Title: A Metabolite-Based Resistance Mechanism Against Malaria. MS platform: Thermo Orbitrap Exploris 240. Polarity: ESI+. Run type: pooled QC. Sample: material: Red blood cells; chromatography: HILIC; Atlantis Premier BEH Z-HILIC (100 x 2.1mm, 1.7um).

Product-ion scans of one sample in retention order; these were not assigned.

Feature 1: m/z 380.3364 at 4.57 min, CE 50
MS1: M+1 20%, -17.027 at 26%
73.1283=100, 51.5076=100, 87.4684=95, 83.6728=90

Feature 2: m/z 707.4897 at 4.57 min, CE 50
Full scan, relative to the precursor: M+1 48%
227.8503=100, 301.8564=99, 268.6484=97

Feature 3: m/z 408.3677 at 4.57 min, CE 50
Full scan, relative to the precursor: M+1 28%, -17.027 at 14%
116.7423=100, 98.4869=94, 66.3764=89, 125.0792=88, 102.6764=86, 69.2914=85

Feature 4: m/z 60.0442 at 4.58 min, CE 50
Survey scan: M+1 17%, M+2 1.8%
60.0443=100, 43.0177=35, 42.0337=1

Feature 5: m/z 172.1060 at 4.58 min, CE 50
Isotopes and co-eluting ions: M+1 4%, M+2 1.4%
126.1007=100, 67.0542=13, 109.0744=11, 109.1014=7

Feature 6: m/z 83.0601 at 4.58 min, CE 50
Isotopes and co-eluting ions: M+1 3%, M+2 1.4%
42.0337=100, 83.0602=26

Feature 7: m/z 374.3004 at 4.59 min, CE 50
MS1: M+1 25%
271.3957=100, 117.8212=98, 116.4646=97, 133.6716=97, 175.8035=94, 191.6386=91, 113.5176=88, 94.3390=86, 92.4078=84

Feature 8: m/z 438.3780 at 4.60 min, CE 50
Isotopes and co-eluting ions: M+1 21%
67.8555=100, 61.0235=98, 109.3810=85, 368.4729=83

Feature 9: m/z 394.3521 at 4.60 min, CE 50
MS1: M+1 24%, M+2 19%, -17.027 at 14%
169.5339=100, 105.1740=98, 145.0168=98, 122.1752=97, 259.2299=96, 85.2039=93, 59.6717=92

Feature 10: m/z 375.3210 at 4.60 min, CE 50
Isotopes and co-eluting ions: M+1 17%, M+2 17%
123.6524=100, 63.3324=97, 57.3172=94, 124.5183=92, 158.0903=90, 119.2064=82, 81.7364=81, 109.6890=74

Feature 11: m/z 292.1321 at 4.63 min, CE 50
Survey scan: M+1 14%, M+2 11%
60.0808=100, 157.0437=44, 97.6337=32, 75.6988=30, 145.4283=29, 213.4023=29, 160.9681=28, 86.4079=27

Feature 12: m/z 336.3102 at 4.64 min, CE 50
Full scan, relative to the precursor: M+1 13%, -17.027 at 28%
96.2504=100, 166.1443=99, 278.3470=98, 89.4502=98, 81.2385=86

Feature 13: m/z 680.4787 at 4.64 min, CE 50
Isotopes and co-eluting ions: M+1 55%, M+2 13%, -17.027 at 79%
257.7358=100, 318.0551=85, 99.8720=80, 79.0387=80

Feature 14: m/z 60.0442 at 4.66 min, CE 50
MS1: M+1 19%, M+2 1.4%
60.0443=100, 43.0178=35, 42.0337=1

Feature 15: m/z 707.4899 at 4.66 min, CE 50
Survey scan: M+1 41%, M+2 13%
228.4234=100, 103.8833=87, 103.9175=86, 87.5193=78

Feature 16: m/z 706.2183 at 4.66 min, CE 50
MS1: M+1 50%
616.1790=100, 118.0819=60, 155.0358=53, 212.1153=51, 164.0790=51, 130.9788=43

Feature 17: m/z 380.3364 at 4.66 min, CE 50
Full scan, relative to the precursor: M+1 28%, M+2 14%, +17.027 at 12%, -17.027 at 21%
256.2964=100, 69.4383=98, 56.0502=96, 117.0261=94

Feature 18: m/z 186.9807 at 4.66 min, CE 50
52.0995=100, 88.0208=93, 116.5930=89, 94.3033=89

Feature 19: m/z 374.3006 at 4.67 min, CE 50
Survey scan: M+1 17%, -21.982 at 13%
91.0077=100, 138.0526=92, 327.5334=88, 53.0928=85, 214.4433=84, 109.8322=82, 86.3114=80

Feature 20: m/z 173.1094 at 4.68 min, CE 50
127.1047=100, 126.1009=54, 173.1083=27, 100.9092=26, 135.8270=23

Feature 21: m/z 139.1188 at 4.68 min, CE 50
92.1102=100, 121.0400=46, 47.0533=22

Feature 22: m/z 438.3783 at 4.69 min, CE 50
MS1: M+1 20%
89.0597=100, 415.4145=66, 333.7781=62, 308.2256=58

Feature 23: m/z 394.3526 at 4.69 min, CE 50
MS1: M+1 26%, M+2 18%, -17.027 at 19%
134.0968=100, 349.9238=84, 144.9560=82, 89.9553=80

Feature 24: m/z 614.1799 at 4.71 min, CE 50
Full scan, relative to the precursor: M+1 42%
555.1686=100, 496.1558=99, 614.1810=94, 495.1482=67, 481.1318=17, 480.1261=9, 186.1907=8, 318.0696=8

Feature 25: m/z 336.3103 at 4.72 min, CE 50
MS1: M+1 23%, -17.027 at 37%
94.3388=100, 64.3891=95, 177.7197=94, 145.6162=77, 51.4490=76, 94.3465=75

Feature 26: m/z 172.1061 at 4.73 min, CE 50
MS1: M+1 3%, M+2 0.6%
126.1008=100, 109.0742=9, 113.0692=3, 172.1063=3, 137.0692=2

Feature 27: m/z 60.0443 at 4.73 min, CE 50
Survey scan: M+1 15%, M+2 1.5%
60.0443=100, 43.0178=35, 42.0337=1

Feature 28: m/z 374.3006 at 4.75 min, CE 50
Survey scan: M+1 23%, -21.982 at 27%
59.2477=100, 116.8312=100, 57.4665=91, 87.7418=89, 148.0094=89, 193.8932=83

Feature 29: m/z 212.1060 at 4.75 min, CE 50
58.0651=100, 168.0682=39, 147.8207=34, 109.0770=29

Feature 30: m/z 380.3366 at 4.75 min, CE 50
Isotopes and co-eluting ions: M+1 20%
228.4233=100, 101.5423=99, 195.4261=92, 178.2487=89, 155.3966=83

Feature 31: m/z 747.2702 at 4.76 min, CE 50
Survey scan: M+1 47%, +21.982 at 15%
616.1741=100, 498.1492=56, 557.1631=50, 497.1429=42, 561.0619=19, 225.7585=18

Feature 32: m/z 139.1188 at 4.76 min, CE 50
92.1101=100, 139.1228=33, 47.0532=15, 121.0396=8, 46.0642=6, 111.0915=4, 124.0990=3

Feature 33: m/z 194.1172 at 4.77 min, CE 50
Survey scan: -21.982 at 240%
135.0443=100, 194.1177=59, 58.0652=37, 107.0488=32, 182.1241=21

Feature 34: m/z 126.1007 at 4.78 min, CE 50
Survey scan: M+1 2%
126.1008=100, 109.0742=36, 99.0898=6, 97.0742=2

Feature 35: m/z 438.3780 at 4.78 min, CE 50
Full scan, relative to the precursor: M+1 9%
89.0598=100, 138.6906=96, 101.3240=81, 163.2607=81, 131.8027=79, 99.4315=78, 274.1817=78, 279.9939=73

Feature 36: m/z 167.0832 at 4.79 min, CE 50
121.0842=100, 120.0806=15, 104.0574=10, 132.0526=3, 94.0733=2

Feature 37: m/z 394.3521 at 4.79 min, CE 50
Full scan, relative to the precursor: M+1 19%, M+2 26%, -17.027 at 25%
394.3488=100, 71.9053=78, 126.1495=78, 134.0954=71

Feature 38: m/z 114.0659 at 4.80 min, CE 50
114.0663=100, 44.0494=95

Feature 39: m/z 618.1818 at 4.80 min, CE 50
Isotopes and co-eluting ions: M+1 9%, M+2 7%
501.1401=100, 560.1555=38, 500.1405=18, 95.0145=16, 306.1696=14, 226.2672=13, 372.3917=13

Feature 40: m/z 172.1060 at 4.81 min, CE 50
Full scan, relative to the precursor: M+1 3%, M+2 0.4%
126.1008=100, 109.0742=10, 172.1064=3, 137.0692=2, 113.0692=2, 99.0898=2

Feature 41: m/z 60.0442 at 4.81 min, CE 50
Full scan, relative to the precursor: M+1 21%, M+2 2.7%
60.0443=100, 43.0178=37, 42.0338=1

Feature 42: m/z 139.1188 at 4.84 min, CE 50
92.1101=100, 47.0531=11, 139.1217=11, 46.0643=5

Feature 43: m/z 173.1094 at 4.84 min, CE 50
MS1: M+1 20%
127.1051=100, 126.1011=68, 173.1085=12, 109.0744=11, 103.0902=10

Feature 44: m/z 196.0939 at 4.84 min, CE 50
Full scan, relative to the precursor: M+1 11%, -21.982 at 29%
152.0573=100, 62.9969=71, 44.7995=70, 73.8269=67, 48.5865=61

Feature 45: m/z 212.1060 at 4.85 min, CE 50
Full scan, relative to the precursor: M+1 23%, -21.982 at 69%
58.0651=100, 168.0688=69, 190.0566=35

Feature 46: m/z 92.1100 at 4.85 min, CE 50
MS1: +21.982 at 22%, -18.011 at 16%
46.0643=100, 47.0532=97, 92.1101=61, 47.3537=38

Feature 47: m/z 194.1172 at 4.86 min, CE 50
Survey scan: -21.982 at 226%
135.0439=100, 194.1173=66, 58.0652=34, 53.9555=27

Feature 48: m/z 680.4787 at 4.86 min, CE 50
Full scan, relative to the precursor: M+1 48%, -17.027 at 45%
189.8872=100, 263.3670=84, 236.0002=83, 437.2854=82

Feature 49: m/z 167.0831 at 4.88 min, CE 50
121.0841=100, 120.0806=15, 104.0574=12, 132.0521=3, 108.0522=3, 94.0731=2

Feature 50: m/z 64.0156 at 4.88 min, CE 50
44.2633=100, 57.0914=79, 55.8597=79, 52.5181=77, 48.7218=74, 57.4838=73, 44.0853=72, 45.2639=72, 42.8431=69, 59.0125=68

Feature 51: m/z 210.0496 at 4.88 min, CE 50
210.0497=100, 96.1675=55, 109.0143=49, 97.3972=49, 55.1472=46, 88.4476=45

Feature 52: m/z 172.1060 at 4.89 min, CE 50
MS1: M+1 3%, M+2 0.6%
126.1008=100, 109.0743=10, 172.1064=3, 137.0691=3, 113.0693=2

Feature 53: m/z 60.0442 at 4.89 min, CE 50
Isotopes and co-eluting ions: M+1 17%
60.0443=100, 43.0178=35, 42.0337=1

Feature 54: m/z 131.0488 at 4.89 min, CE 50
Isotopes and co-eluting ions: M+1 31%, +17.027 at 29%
103.0540=100, 86.0962=81, 88.0757=9, 42.9369=6

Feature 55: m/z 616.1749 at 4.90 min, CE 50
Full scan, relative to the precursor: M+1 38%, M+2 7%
616.1755=100, 557.1625=81, 498.1494=80, 497.1417=51, 483.1255=17, 482.1172=8, 468.1024=6, 496.1346=4, 481.1096=3, 467.0947=3

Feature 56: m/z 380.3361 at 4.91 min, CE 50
80.6307=100, 181.9633=92, 135.5437=87, 101.0590=72

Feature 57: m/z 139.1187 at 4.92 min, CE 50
92.1101=100, 47.0531=14, 139.1212=6, 46.0642=4

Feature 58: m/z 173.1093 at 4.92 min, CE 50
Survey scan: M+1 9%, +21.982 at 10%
127.1047=100, 126.1011=56, 110.0774=16, 70.0780=7

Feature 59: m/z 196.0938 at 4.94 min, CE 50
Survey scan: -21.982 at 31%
171.2418=100, 69.6609=96, 50.3978=92, 54.9120=92, 162.8461=86, 94.1341=86, 45.0449=79

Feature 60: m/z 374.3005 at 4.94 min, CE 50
124.7860=100, 94.3822=97, 150.2505=89

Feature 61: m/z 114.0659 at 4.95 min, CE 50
114.0658=100, 44.0494=68

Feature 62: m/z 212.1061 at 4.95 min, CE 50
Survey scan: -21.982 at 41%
58.0652=100, 168.0685=53, 138.9327=33, 56.0397=29

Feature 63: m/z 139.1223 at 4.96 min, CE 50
92.1101=100, 47.0531=13, 139.1201=6, 46.0642=4

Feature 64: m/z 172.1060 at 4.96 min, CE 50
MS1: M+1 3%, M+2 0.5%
126.1007=100, 109.0742=10, 172.1062=3, 137.0692=3, 113.0692=2

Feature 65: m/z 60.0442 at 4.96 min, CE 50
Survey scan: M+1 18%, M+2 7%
60.0443=100, 43.0178=35, 42.0338=1

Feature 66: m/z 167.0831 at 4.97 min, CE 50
121.0842=100, 120.0806=15, 104.0575=10, 94.0731=3, 132.0526=2, 108.0525=2

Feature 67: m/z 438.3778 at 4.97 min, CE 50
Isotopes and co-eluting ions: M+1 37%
89.0595=100, 240.6143=60, 123.5332=57, 136.2537=51

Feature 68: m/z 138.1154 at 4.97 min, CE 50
91.1067=100, 92.1104=39, 47.0532=13, 59.9135=11

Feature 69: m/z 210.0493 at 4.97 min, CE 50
210.0502=100, 201.9320=80, 49.4905=73

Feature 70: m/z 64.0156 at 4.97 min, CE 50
40.3445=100, 41.7907=98, 43.9364=93

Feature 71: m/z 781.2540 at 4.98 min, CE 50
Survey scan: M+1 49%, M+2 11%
616.1756=100, 557.1628=82, 498.1487=53, 497.1409=46, 483.1262=14, 468.1040=6, 273.0794=4, 126.0854=4, 693.7501=4

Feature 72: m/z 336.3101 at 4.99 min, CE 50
296.7677=100, 153.8886=90, 320.2770=88, 214.5381=86

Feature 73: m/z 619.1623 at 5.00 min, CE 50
619.1687=100, 501.1397=57, 560.1576=35, 500.1465=16, 499.1510=11, 155.0535=10, 104.0080=9, 250.9574=9, 179.9685=9

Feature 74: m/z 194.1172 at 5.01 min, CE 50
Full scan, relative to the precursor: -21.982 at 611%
135.0445=100, 194.1161=81, 58.0650=74, 154.3351=47, 113.7130=46, 70.1544=45, 50.4092=42, 107.6592=40, 120.7374=39, 88.7961=37

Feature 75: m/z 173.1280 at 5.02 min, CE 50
127.1051=100, 126.1008=52, 57.0694=18

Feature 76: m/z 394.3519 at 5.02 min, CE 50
394.3480=100, 196.7629=46, 256.2109=46, 226.1993=40

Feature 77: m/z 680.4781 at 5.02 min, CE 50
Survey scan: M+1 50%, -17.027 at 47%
75.2010=100, 106.6392=94, 127.4250=91, 209.3564=89, 89.6631=83, 97.4340=82

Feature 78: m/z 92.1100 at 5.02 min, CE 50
47.0531=100, 92.1100=63, 46.0642=46, 44.0487=26, 42.0338=16

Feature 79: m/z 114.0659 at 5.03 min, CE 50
114.0657=100, 44.0494=84

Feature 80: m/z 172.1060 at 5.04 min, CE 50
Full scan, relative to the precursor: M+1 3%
126.1008=100, 109.0742=11, 113.0691=3, 99.0902=3, 137.0690=2, 172.1063=2

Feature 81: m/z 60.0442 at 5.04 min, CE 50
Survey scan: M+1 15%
60.0443=100, 43.0178=37, 42.0336=1

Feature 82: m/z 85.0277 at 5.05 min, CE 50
85.0283=100, 57.0335=12, 58.0056=7, 68.4874=7, 62.3394=7, 58.2453=7

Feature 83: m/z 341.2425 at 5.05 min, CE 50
154.1230=100, 165.1737=72, 323.1873=66, 50.9399=60, 170.9211=58

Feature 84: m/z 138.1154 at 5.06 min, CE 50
91.1069=100, 92.1101=37, 47.0531=15, 121.9357=7, 124.0444=6

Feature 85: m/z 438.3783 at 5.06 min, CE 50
89.0596=100, 63.8562=93, 366.1148=80

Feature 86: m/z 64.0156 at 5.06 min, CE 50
41.8312=100, 58.7836=97, 60.2230=96, 43.5483=95, 57.2926=89

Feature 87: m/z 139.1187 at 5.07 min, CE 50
92.1101=100, 47.0531=14, 46.0642=5, 139.1194=5

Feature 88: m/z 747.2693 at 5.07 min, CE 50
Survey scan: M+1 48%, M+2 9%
616.1763=100, 557.1627=82, 498.1486=60, 497.1432=36, 483.1267=13, 482.1139=7, 616.3026=6, 468.1059=3, 481.1161=3

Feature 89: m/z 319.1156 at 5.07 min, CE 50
250.8865=100, 67.4095=99, 272.7537=95, 239.0635=88, 81.1990=82

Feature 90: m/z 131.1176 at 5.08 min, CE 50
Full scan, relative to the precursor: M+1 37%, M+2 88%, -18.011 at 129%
86.0963=100, 44.0494=13, 131.1177=12, 43.0542=4, 103.0545=3

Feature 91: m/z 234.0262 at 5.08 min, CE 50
168.9696=100, 100.2416=92, 96.6941=88, 59.2555=85, 97.3047=84

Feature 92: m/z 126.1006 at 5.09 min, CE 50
126.1009=100, 109.0744=27, 99.0891=10, 94.9841=8, 113.0454=8

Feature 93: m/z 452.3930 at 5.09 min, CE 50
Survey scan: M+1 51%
58.4647=100, 143.5058=97, 73.7870=89

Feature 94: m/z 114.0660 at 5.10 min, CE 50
44.0494=100, 114.0664=82

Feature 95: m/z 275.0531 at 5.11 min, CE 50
107.3195=100, 125.2541=90, 117.2483=88, 50.2643=88

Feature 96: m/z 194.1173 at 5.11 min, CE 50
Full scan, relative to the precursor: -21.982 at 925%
135.0440=100, 194.1178=43, 155.8849=33, 79.9848=28, 94.0731=27, 79.9345=27

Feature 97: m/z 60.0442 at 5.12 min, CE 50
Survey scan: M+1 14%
60.0443=100, 43.0178=38, 42.0339=1

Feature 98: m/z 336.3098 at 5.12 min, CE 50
228.4306=100, 57.1274=86, 67.4842=86, 97.7716=83, 103.3292=79, 118.0779=76, 136.1734=70, 99.7426=70

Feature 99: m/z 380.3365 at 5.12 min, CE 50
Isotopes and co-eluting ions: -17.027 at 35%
83.1369=100, 110.4595=95, 80.8828=89, 255.0387=87, 52.7890=87

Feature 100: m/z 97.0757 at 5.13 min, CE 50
97.0757=100, 48.4426=10
